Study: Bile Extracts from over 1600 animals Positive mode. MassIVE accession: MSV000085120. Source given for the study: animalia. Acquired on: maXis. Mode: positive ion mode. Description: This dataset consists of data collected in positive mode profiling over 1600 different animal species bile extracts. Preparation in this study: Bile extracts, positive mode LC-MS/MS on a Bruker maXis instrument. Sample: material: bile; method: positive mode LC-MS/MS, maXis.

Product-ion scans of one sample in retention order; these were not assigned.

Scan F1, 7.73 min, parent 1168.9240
        m/z  norm. int.
-----------------------
   146.9762         149
   147.0385          34
   184.0736         119
   185.0714          66
   206.0650          45
   226.9483          82
   440.8224          33
   488.8117          34
   603.5815          34
   605.5989          33
   627.4914          62
   627.5312          82
   628.4596          38
   628.5310          49
   653.6886          39
   744.3394          35
   751.5375         216
   752.5164         161
   753.5242          35
   784.5847          41
   808.4807          36
   808.5820         152
   809.5946          96
   810.4869          77
   810.5956        1000
   811.4779          93
   811.6027         446
   812.5181          39
   812.5901         124
   813.5925          64
   838.6370          43

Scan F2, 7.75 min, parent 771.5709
        m/z  norm. int.
-----------------------
   184.0723        1000
   185.0745          80
   206.0540          33
   301.1396          72
   413.1953          58
   413.2631         430
   414.2687         105
   415.2730          35

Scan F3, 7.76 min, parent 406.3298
        m/z  norm. int.
-----------------------
   135.0021         133
   161.1468          71
   184.0724        1000
   185.0771          60
   264.2397          73
   264.2684         390
   265.2701          81

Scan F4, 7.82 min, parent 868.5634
        m/z  norm. int.
-----------------------
   146.9806         146
   184.0729        1000
   185.0758         120
   200.9436          78
   206.0571          39
   216.9223          67
   226.9317          56
   232.9275          38
   256.2552          35
   265.0564          66
   270.9751          61
   291.1803          40
   362.9161          62
   380.9341          40
   462.8656          50
   481.3867          35
   511.2755          42
   605.5577          76
   627.4507          35
   627.5449          49
   751.4637          59
   751.5349          65
   753.4826          37
   810.5142          53
   810.6004         129
   811.6129          55
   812.4229          50
   812.5228          45

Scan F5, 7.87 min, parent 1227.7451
        m/z  norm. int.
-----------------------
   138.0424          57
   138.0598          93
   144.0691          51
   184.0746         491
   185.0732          80
   186.0671         117
   204.0481         125
   204.0879        1000
   205.0909          82
   244.9738          56
   264.1576          53
   264.2320          79
   264.2652         182
   265.2697         122
   502.4936         219
   520.4446         226
   520.5052         760
   521.3984          57
   521.4390          52
   521.5070         297
   522.4825          50
   538.5280         141
   682.5430         124
   683.5882         142
   690.2442          75
   810.5868         136
   811.5919          55
   812.6442          56
   813.5856          51
   837.6486          81
   844.5544          56
   844.6217          99
  1006.6620          95
  1007.6633          81
  1007.7245          75
  1209.7731          52

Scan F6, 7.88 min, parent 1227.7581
        m/z  norm. int.
-----------------------
   126.0549          99
   144.0680          76
   146.9673          66
   148.9624          63
   184.0706         411
   186.0722         281
   204.0285          59
   204.0859        1000
   205.0752          76
   226.9534          99
   252.2668          91
   264.2150          59
   264.2658         433
   265.2518          57
   366.1358         125
   490.4941          74
   502.4974          75
   520.4184          80
   520.5018         903
   521.4257          71
   521.4650         168
   521.5135         277
   522.4778          79
   522.5226          67
   682.5581          87
   683.5622          71
   810.5974         111
   811.6042          70
   837.6379          76
   844.6083         116
   845.6134          56
   845.6509          76
  1006.6236         133
  1006.6858         141
  1007.6572          72
  1007.6919          88

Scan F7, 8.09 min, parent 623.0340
        m/z  norm. int.
-----------------------
   108.0001          48
   125.9860          48
   191.9633          92
   204.9707          64
   226.9517          46
   243.9377          69
   269.9449          48
   274.9337          49
   287.9523          69
   289.9432         121
   291.9203          53
   291.9497          60
   292.9357          62
   329.9478          83
   331.9549         132
   351.9551         141
   352.9357          57
   393.9646         302
   395.9778          46
   413.9738         169
   415.9745         185
   455.9900         180
   457.9859          54
   475.9958         257
   477.9052          66
   477.9832         463
   494.0028          58
   539.9038          99
   540.0073         991
   540.9722          51
   541.0102         112
   558.0128         415
   602.0406          46
   620.0847          46
   621.0944          84
   623.0304        1000

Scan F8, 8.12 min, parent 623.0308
        m/z  norm. int.
-----------------------
   168.0017          56
   184.0735          95
   265.9350          55
   287.9542          55
   289.9475          94
   290.9266          94
   291.9071          60
   291.9402          70
   292.9289          88
   331.9242          79
   331.9571         177
   333.9542          56
   351.9561         105
   352.9463          58
   353.9424          53
   373.9677          68
   393.9150          81
   393.9706         353
   395.9682          72
   413.9372          99
   413.9728         122
   415.9699         158
   455.9909         251
   456.9921          55
   457.9818         127
   475.9346          55
   475.9915         221
   477.9893         430
   478.9911          65
   540.0002        1000
   541.0029         101
   558.0183         381
   602.0021          56
   620.0945          80
   621.0706         167
   623.0283         879

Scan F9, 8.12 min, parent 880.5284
        m/z  norm. int.
-----------------------
   146.9820         375
   184.0350         117
   184.0720        1000
   200.9488         122
   206.0524          93
   226.9544          71
   265.2658          73
   304.0827          85
   388.1667          78
   395.0974         100
   437.2029         587
   438.2063         264
   500.3003          86
   501.3548          85
   540.2908         113
   605.5552         106
   606.5670          69
   625.3445         213
   627.5351         178
   628.5305          86
   629.4823         110
   684.3731         118
   684.4162         107
   725.4507         129
   751.4268          90
   751.5149         114
   752.4761          69
   752.5326          75
   753.4655          68
   808.5736          86
   810.5126         138
   810.5953         279
   811.6071         158
   812.4843          99
   812.5659         120
   813.5763          68

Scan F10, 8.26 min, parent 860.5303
        m/z  norm. int.
-----------------------
   146.9833         220
   163.0045          56
   169.0824          57
   184.0167          58
   184.0733        1000
   185.0763          88
   200.9487         102
   304.0838          69
   305.0770          55
   320.8702          58
   326.9044          66
   395.0931          96
   438.1774          64
   471.3040          81
   500.2901          70
   553.3912          53
   572.3400          53
   591.3917         102
   595.2830         188
   596.3058          61
   598.3422          66
   612.4576          56
   613.3726          53
   654.3717          94
   656.4065          67
   675.3321          56
   675.3791          81
   677.4743          81
   679.4739          79
   680.4669          56
   715.3967          81
   735.4538         107
   735.4961          62
   749.5155          57
   778.6261          63
   801.4722          72

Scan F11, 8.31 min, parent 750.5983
        m/z  norm. int.
-----------------------
   135.0045          31
   146.9826          37
   184.0736         356
   301.1397          96
   302.1414          37
   413.2652        1000
   414.2109          52
   414.2662         176
   415.2694          53

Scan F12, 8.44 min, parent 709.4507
        m/z  norm. int.
-----------------------
   184.0735          68
   200.9516          37
   255.1935          62
   313.2755          33
   453.2009          41
   528.4760          33
   533.3307          98
   533.4179        1000
   534.4215         399
   535.4197          88
   652.4728          31
   709.4537         176

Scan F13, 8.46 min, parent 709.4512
        m/z  norm. int.
-----------------------
   146.9789          52
   184.0733         116
   200.9494          47
   226.9395          43
   255.1917          34
   277.1785          52
   313.2755          36
   335.2551          30
   453.1929          70
   528.4714          49
   533.2953          42
   533.4153        1000
   534.2942          34
   534.4123         376
   535.4254          77
   652.4544          42
   709.4534         106

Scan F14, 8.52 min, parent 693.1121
        m/z  norm. int.
-----------------------
   135.0026          56
   145.0309          53
   146.9890          46
   184.0734         406
   185.0471          47
   185.0695          70
   216.9238          71
   218.9142          67
   218.9699          42
   226.9524         156
   292.8649          45
   301.1333          93
   413.2643          74
   414.2656         100
   420.8682          45
   678.1026          43
   693.1155        1000

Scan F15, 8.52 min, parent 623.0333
        m/z  norm. int.
-----------------------
   158.9656          54
   168.0042          60
   184.0667          44
   216.9241         112
   247.9169          48
   266.9283          38
   274.9390          42
   285.9326          45
   289.9391          54
   290.0002          90
   290.9302         105
   309.9567          44
   329.9537          51
   331.9451          55
   332.9346          70
   351.9597         140
   353.9581          40
   391.9754          96
   393.9705         328
   395.9645          72
   413.9763         196
   415.9692         160
   455.9841         221
   456.9767          40
   457.9763          88
   475.9919         154
   477.9891         317
   478.9832          65
   539.8969          54
   540.0038         975
   541.0071         176
   557.9456         112
   558.0134         284
   581.3151          40
   602.0189          44
   623.0316        1000

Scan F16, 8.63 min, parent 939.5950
        m/z  norm. int.
-----------------------
   146.9412          49
   184.0754         229
   185.0609          55
   200.9565         154
   216.9100          82
   226.9489         177
   305.9775         253
   307.9812          57
   326.2135          47
   328.9021          56
   336.9361          60
   354.8920          49
   362.8807          62
   362.9107         100
   378.9124          51
   404.9164          51
   458.8853          46
   463.8195          46
   472.8935          55
   498.8824          51
   514.8700          53
   527.3898          47
   544.8693          51
   627.5397          49
   666.8453          53
   697.3472          47
   788.3691          49
   809.6199          49
   810.6003          67
   907.2203          45
   937.1781          61
   937.5831          75
   939.6008        1000

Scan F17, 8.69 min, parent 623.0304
        m/z  norm. int.
-----------------------
   125.9920          55
   158.9654          68
   200.9504          67
   226.9241         131
   226.9482         120
   228.9773          57
   232.9145          60
   246.9064          57
   247.9380          62
   267.9404          74
   269.9352          69
   287.9529          62
   289.9485          72
   291.9481          71
   329.9587          58
   331.9487         134
   351.9637          92
   352.9542          54
   393.9699         275
   395.9467          60
   413.9724         158
   414.9485          55
   415.9485         106
   415.9755         148
   435.9675          53
   455.9912         202
   457.9804          84
   475.9941         226
   477.9140          68
   477.9929         421
   539.9135         115
   540.0007         845
   541.0113         182
   542.0048          66
   558.0176         451
   623.0369        1000

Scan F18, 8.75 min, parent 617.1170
        m/z  norm. int.
-----------------------
   223.0603          16
   225.0399          33
   226.0359          21
   266.2733          18
   281.0603          17
   287.0127          32
   299.0640          21
   301.0591          24
   302.0617          16
   358.0599          18
   540.0093          25
   617.1158        1000

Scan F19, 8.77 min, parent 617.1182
        m/z  norm. int.
-----------------------
   210.8827          15
   216.9311          18
   225.0535          18
   226.0485          16
   226.9404          16
   227.0202          14
   301.0610          34
   313.3120          16
   617.1185        1000

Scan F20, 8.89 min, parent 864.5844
        m/z  norm. int.
-----------------------
   135.0017          44
   146.9783         124
   172.0918          40
   184.0062          93
   184.0733        1000
   185.0575          41
   200.9519          41
   207.9983          37
   216.9171          86
   226.9482         162
   240.9467          40
   244.9803          50
   245.0152          43
   249.9115          36
   250.8792          41
   259.0331          47
   400.8001          40
   413.2469          61
   414.2654          46
   415.2692          40
   443.2535          44
   469.2487          37
   528.3406          67
   543.4935          69
   553.3726          50
   613.4712          52
   663.4864          49
   666.4830         115
   677.3634          56
   678.3814          47
   681.5086          64
   717.4025          65
   725.5236          47
   725.5648          59
   736.4544          35
   810.6111          37

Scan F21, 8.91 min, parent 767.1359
        m/z  norm. int.
-----------------------
   106.0717          50
   109.1006          50
   123.1135          50
   134.9994          65
   146.9821          60
   158.9624          78
   162.9739          58
   184.0701         356
   200.9496         217
   226.9497         409
   234.9291          48
   249.1110          48
   337.2761          55
   358.8593          89
   362.9264          79
   430.9129          68
   589.4718          53
   623.4776         134
   767.1387        1000

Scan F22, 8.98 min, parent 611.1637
        m/z  norm. int.
-----------------------
   105.0695          43
   135.0042         133
   184.8895          87
   186.8897          36
   194.9459          50
   200.8983          55
   200.9523         730
   201.9552          48
   202.9472          45
   216.9185          57
   226.9447          62
   270.9801         114
   283.2580          65
   321.1560          44
   336.9310          43
   611.1645        1000

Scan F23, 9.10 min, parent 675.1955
        m/z  norm. int.
-----------------------
   135.0030          69
   149.0179          41
   158.9583          52
   184.0738          97
   200.8987          47
   200.9504        1000
   201.9471          60
   216.9252          46
   218.9183          46
   226.8638          59
   226.9231          42
   226.9530          78
   268.9315          48
   301.0307          43
   336.8851          41
   336.9149         127
   453.7509          41
   675.1984         268

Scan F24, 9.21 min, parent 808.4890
        m/z  norm. int.
-----------------------
    95.0876          66
   107.0772         111
   137.1180          65
   146.9605         159
   146.9812         740
   147.0175          66
   164.9858         140
   167.9743         191
   184.0716        1000
   185.0756         137
   185.9913          87
   200.9531         126
   226.9501         126
   323.8702          62
   373.2195         173
   413.2698          66
   480.2419          80
   487.2144         115
   488.2150          96
   489.2293          67
   552.2404         121
   605.5574         118
   606.5364          86
   623.5224          72
   625.4896         124
   627.4206          64
   627.5119         191
   628.5176         180
   671.5216          64
   749.4520          77
   749.5022          82
   750.4200          64
   751.5229         171
   752.5298          66
   765.4428          79
   808.4912         977

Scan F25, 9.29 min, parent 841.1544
        m/z  norm. int.
-----------------------
   146.9751          46
   158.9625          83
   164.9915          44
   184.0723         175
   185.0786          45
   200.9465          61
   226.9496         495
   294.9399          73
   304.0887          39
   317.0419          39
   329.1068          47
   362.8463          44
   362.9276         121
   388.1755          48
   430.9046          64
   529.3876         137
   530.3640          38
   569.4130          59
   653.3694          96
   654.5563          45
   654.6274          51
   655.6314          47
   657.5078          79
   658.5113          78
   693.3693          49
   693.4128          55
   694.4067          43
   712.4394          46
   713.4576          49
   752.4346          38
   752.4754          79
   778.5922          41
   779.6057          47
   779.6420          41
   839.5244          41
   841.1520        1000

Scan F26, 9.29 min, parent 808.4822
        m/z  norm. int.
-----------------------
   134.9994          98
   146.9805         639
   158.9681          97
   167.9808         273
   176.9936         109
   184.0429          90
   184.0701         339
   190.9200          63
   200.9521         404
   216.9211         172
   226.9467         223
   270.9814         158
   336.9179         148
   368.8850          74
   373.1952         328
   404.9116          75
   415.2172         120
   480.2563         176
   487.2017          95
   487.2469          65
   552.0341          64
   552.2433         180
   553.2462          84
   605.5392         129
   625.4045          69
   625.5084          78
   626.5876          69
   627.5224         308
   628.5205          78
   748.4754          69
   749.3948          90
   751.5170         228
   752.5217         117
   766.4641          94
   805.4706          78
   808.4810        1000

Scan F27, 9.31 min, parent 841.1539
        m/z  norm. int.
-----------------------
   146.9777         254
   158.9620         189
   184.0724         570
   200.9493         162
   216.9093          65
   218.9272          62
   222.0946          73
   226.9505        1000
   228.9579          68
   232.8892          60
   283.1636          71
   294.9392         113
   304.0867          84
   336.9301          82
   362.9273         212
   366.8878          82
   388.1879          77
   394.8832          99
   395.1024          69
   430.9144          88
   462.7981          66
   529.3141          68
   529.3916          61
   569.3639          73
   653.3384         129
   653.3968         110
   654.6029          70
   655.5790          66
   657.5079          95
   693.4158          73
   712.4003          91
   712.4604          88
   764.4854          78
   778.6150          64
   781.4921         110
   841.1533         765

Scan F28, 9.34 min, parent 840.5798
        m/z  norm. int.
-----------------------
   146.9820         212
   158.9666         136
   184.0725         393
   200.9531         150
   226.9059          83
   226.9483        1000
   286.9594          56
   294.9323         117
   304.0959          78
   310.9303          84
   362.9299         362
   368.8729          76
   430.8983         175
   498.9106         130
   508.3668          59
   529.3631          90
   530.2816          82
   541.2941          64
   569.3985         109
   570.3714          59
   593.4396          67
   599.4836          60
   639.4848         101
   653.3745         119
   654.3618          81
   654.6221          86
   655.5740          72
   655.6307         106
   657.4994         146
   658.5101          71
   685.4124          57
   712.4473          81
   743.4570          58
   778.5995          81
   779.6173          82
   781.5188          83

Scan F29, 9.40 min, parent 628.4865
        m/z  norm. int.
-----------------------
   158.9552          36
   200.9484          50
   226.9548         135
   312.2996          42
   340.3643          50
   560.5004        1000
   561.3994          31
   561.5026         336
   562.5139          85

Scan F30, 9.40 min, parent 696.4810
        m/z  norm. int.
-----------------------
   134.9861          35
   135.0040          99
   158.9664         168
   200.9497         260
   216.9193         106
   218.9207          45
   219.9272          34
   226.9573         106
   294.9091          32
   311.2959          80
   353.9052          36
   413.2709          36
   560.3913         131
   560.5011        1000
   561.3980          46
   561.4339          41
   561.5009         351
   562.4837          68
   569.3277          36

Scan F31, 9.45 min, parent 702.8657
        m/z  norm. int.
-----------------------
   135.0046          31
   146.9826          32
   158.9635         121
   184.0725        1000
   185.0754         102
   200.9492          48
   226.9498         562
   227.9563          35
   294.9346          45
   362.9290          82
   701.2295          54

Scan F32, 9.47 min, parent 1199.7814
        m/z  norm. int.
-----------------------
   146.9805          24
   164.9495          23
   226.9520          90
   294.9238          28
   352.8913          43
   356.9139          22
   359.2243          29
   362.9255          47
   406.9546          23
   420.8541          23
   430.9176          30
   598.8801          22
   719.8357          24
   725.5389          49
   794.4505          22
   802.5341          25
  1197.7489          22
  1199.7812        1000

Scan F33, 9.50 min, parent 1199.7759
        m/z  norm. int.
-----------------------
   146.9890          56
   158.9686         138
   221.1781          56
   226.9319         206
   226.9533         415
   267.1060          59
   276.9292          54
   311.0029          61
   336.9474          76
   362.9230          85
   392.1676          65
   420.8806          73
   421.2197          61
   430.9231         115
   457.9171          54
   465.2279          57
   465.2628          54
   498.8841          66
   502.8517          53
   532.9954          63
   544.1686          57
   556.8817          58
   568.3516          58
   600.8774          64
   624.8549          62
   725.5690          88
   784.4710          54
   809.5176          56
  1030.6494          54
  1197.7284          65
  1199.7899        1000

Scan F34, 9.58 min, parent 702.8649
        m/z  norm. int.
-----------------------
   125.0042          40
   158.9636         264
   184.0721         984
   185.0724          70
   200.9554          53
   216.9213          40
   226.9516        1000
   244.9399          30
   294.9326          48
   362.9120          43
   430.9032          48
   645.3783         158
   646.3682          68
   700.1934          72

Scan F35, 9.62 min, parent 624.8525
        m/z  norm. int.
-----------------------
   125.9903          35
   135.0053          30
   158.9635         197
   174.9530          37
   175.0349          51
   200.9483          58
   216.9201         311
   218.9207          80
   226.9473         213
   289.9513          36
   299.1101          30
   311.3055          72
   331.9523          58
   332.9500          35
   340.3561         101
   352.9011          35
   352.9394          34
   354.9004          36
   393.9762          51
   415.9721          41
   421.2207          31
   455.9850          44
   476.0054          53
   477.9989          62
   540.0090         217
   540.9871          48
   558.0280          77
   559.0233          38
   621.9011          65
   622.0288        1000
   622.9818          74
   623.0356         232

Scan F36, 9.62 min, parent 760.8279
        m/z  norm. int.
-----------------------
   133.1031          48
   135.0018         110
   143.0858          46
   158.9666         216
   180.0247          39
   183.1125          43
   184.0714         297
   200.9534         321
   216.9245         354
   217.9362          44
   218.9155          93
   226.9509        1000
   239.2259          39
   270.9812          58
   282.2774          59
   286.9670          41
   287.9703          47
   298.0247          79
   299.0601          40
   313.2840          62
   336.9432          63
   342.0355          41
   352.8932          63
   354.8968          52
   355.0665         101
   360.0348          42
   362.9288         112
   371.1008          65
   373.0797          63
   422.9503          40
   512.9407          40
   535.1696          74
   623.4835         196
   757.2488          45
   758.2132          45
   758.2687          62

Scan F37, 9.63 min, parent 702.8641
        m/z  norm. int.
-----------------------
   158.9654         151
   184.0720         788
   185.0822          32
   226.9523        1000
   227.9553          61
   294.9266          59
   362.9218          72
   430.9280          32

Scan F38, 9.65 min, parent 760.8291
        m/z  norm. int.
-----------------------
   109.0858          67
   110.1093          44
   158.9616         359
   164.0028          56
   171.1178          76
   184.0732         363
   185.0778         104
   200.9587          83
   201.1784          45
   216.9203         605
   218.9174         125
   226.9101          95
   226.9544        1000
   270.9599          55
   284.9836          50
   285.0177          68
   322.9686          46
   336.9219          75
   350.8544          45
   352.8068          51
   352.8927         132
   353.9204          81
   354.8639          62
   354.8998          59
   355.0700          59
   362.9273          68
   371.0811          50
   420.8798          81
   421.8913          78
   425.9082          44
   430.9144          91
   540.4401          43
   616.7253          49
   623.4969         241
   624.4937          61
   668.7960          48

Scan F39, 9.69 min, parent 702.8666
        m/z  norm. int.
-----------------------
   158.9628         214
   184.0732         704
   185.0798          45
   226.9511        1000
   294.9432          51
   362.9285          68

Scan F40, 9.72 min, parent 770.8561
        m/z  norm. int.
-----------------------
   158.9630         154
   176.0682          34
   184.0746          83
   200.9565          39
   216.9207          36
   226.8865          35
   226.9517        1000
   227.9594          54
   294.9370          91
   362.9262         171
   430.9088          72
